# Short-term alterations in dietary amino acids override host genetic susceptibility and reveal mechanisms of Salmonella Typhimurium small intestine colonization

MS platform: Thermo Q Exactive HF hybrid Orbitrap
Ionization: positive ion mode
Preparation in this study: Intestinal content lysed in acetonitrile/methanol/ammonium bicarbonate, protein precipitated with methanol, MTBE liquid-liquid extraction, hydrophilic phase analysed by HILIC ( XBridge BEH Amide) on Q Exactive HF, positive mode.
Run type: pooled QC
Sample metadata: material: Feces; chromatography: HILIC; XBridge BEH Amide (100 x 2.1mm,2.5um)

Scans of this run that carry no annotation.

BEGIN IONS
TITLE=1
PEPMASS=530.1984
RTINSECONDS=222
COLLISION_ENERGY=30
67.893 559
70.065 670
86.096 483
181.193 572
211.068 880
221.069 647
322.246 613
348.715 692
494.258 999
495.257 709
END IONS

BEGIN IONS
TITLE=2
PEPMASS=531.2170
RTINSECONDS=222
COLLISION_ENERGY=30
126.022 248
157.101 62
197.133 41
199.149 42
208.064 157
209.132 47
227.143 84
253.158 54
317.226 153
335.237 482
460.252 999
478.262 640
496.272 182
514.285 67
END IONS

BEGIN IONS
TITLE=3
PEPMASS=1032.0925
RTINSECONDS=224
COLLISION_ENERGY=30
126.022 143
199.148 42
208.064 67
209.133 76
213.164 45
227.143 81
319.242 130
337.252 262
462.267 999
463.270 182
480.278 428
481.281 88
498.288 208
499.291 41
END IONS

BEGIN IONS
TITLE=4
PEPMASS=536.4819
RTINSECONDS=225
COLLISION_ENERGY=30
126.022 44
128.018 102
210.059 40
210.136 43
227.143 34
228.147 49
228.183 34
320.245 113
338.256 222
340.262 43
463.271 105
465.270 999
483.280 343
501.291 153
END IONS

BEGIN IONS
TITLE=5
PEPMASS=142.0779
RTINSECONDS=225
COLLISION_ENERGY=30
52.843 53
53.456 49
73.855 56
92.752 56
100.345 54
142.078 999
END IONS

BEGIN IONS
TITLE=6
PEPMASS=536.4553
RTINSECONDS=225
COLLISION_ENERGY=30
126.022 36
128.018 89
200.152 30
210.061 34
210.136 42
227.144 31
228.147 58
320.246 117
338.256 229
340.264 45
463.272 100
465.270 999
483.281 347
501.290 156
END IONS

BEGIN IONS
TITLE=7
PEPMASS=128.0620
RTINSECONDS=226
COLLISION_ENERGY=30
79.047 43
82.065 144
128.062 999
END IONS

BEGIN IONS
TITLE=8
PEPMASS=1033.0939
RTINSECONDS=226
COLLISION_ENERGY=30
126.022 223
209.133 97
227.143 116
319.242 146
320.245 105
337.252 270
338.256 208
462.267 999
463.270 949
464.269 124
480.278 431
481.281 429
498.288 222
499.292 203
END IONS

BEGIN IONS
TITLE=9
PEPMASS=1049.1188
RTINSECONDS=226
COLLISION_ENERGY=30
126.022 136
208.064 70
209.133 75
227.143 92
319.242 165
337.252 336
462.267 999
463.270 172
480.278 618
481.281 98
498.288 542
499.292 96
516.299 250
1031.591 74
END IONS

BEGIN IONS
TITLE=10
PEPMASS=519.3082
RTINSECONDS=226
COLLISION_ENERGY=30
126.022 65
128.018 153
200.152 40
210.059 38
210.136 60
214.167 40
227.143 36
228.147 52
320.246 127
338.256 326
340.262 69
463.271 101
465.270 999
483.281 93
END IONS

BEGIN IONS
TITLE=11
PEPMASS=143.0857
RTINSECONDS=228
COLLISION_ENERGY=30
60.916 59
84.081 158
128.062 958
131.947 67
143.086 999
END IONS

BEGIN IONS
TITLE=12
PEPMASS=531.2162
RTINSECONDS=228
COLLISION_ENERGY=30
126.022 287
157.101 58
197.132 49
208.064 167
209.133 58
227.143 92
253.159 52
317.227 148
335.237 463
353.249 48
460.252 999
478.263 769
496.273 190
514.282 59
END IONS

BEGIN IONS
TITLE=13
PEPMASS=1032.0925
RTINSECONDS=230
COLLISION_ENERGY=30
126.022 149
208.064 57
209.133 67
213.164 39
227.143 77
319.242 113
337.252 243
338.256 39
462.267 999
463.270 187
480.278 500
481.281 97
498.288 209
499.292 40
END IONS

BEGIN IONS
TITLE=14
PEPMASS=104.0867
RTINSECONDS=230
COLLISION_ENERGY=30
58.065 81
59.073 28
60.081 999
END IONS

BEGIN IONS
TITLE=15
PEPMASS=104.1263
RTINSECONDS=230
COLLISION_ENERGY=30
58.065 93
59.073 27
60.081 999
END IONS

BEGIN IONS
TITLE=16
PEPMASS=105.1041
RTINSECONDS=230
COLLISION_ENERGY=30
58.066 55
59.069 98
60.081 714
61.084 999
END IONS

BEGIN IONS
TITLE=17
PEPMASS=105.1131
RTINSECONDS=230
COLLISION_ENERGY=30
58.065 12
59.069 19
60.081 142
61.084 205
105.110 999
END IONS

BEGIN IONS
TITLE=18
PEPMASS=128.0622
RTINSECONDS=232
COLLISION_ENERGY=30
73.177 122
82.066 505
128.062 999
END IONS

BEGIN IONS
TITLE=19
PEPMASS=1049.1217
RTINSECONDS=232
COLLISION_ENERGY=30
126.022 214
208.064 84
209.133 87
227.143 116
319.242 195
337.252 362
338.256 65
462.267 999
463.271 196
480.278 946
481.281 175
498.288 579
499.292 113
516.299 283
END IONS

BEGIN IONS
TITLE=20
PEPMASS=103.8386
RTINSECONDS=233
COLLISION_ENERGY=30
58.065 98
59.073 23
60.081 999
END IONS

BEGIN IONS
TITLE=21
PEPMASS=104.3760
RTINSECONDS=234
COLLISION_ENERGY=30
58.065 86
59.073 28
60.081 999
END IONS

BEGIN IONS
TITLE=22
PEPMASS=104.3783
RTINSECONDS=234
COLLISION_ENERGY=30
58.065 89
59.073 27
60.081 999
END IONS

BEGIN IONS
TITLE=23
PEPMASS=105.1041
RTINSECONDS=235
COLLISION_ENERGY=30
58.065 71
59.069 92
60.081 693
61.084 999
END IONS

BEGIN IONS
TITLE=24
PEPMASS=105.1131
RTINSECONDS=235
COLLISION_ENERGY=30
58.065 14
59.069 20
60.081 152
61.084 204
105.110 999
END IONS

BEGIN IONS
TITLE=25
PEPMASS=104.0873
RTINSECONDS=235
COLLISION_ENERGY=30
58.065 80
59.073 31
60.081 999
END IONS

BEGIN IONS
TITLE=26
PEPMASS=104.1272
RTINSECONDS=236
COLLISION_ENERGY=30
58.065 104
59.073 27
60.081 999
END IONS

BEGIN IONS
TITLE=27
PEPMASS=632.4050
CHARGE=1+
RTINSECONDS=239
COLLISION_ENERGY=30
59.061 999
574.352 79
END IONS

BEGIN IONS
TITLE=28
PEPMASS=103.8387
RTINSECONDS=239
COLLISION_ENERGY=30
58.065 95
59.073 29
60.081 999
END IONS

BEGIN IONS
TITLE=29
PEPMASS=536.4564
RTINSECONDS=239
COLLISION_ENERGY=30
126.022 135
128.018 256
200.152 42
210.060 54
210.137 60
320.246 133
338.256 286
340.264 72
356.268 66
463.270 119
465.270 999
481.282 45
483.280 942
501.288 172
END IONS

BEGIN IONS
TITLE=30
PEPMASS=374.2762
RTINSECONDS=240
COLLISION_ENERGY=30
59.061 999
86.097 24
374.278 24
END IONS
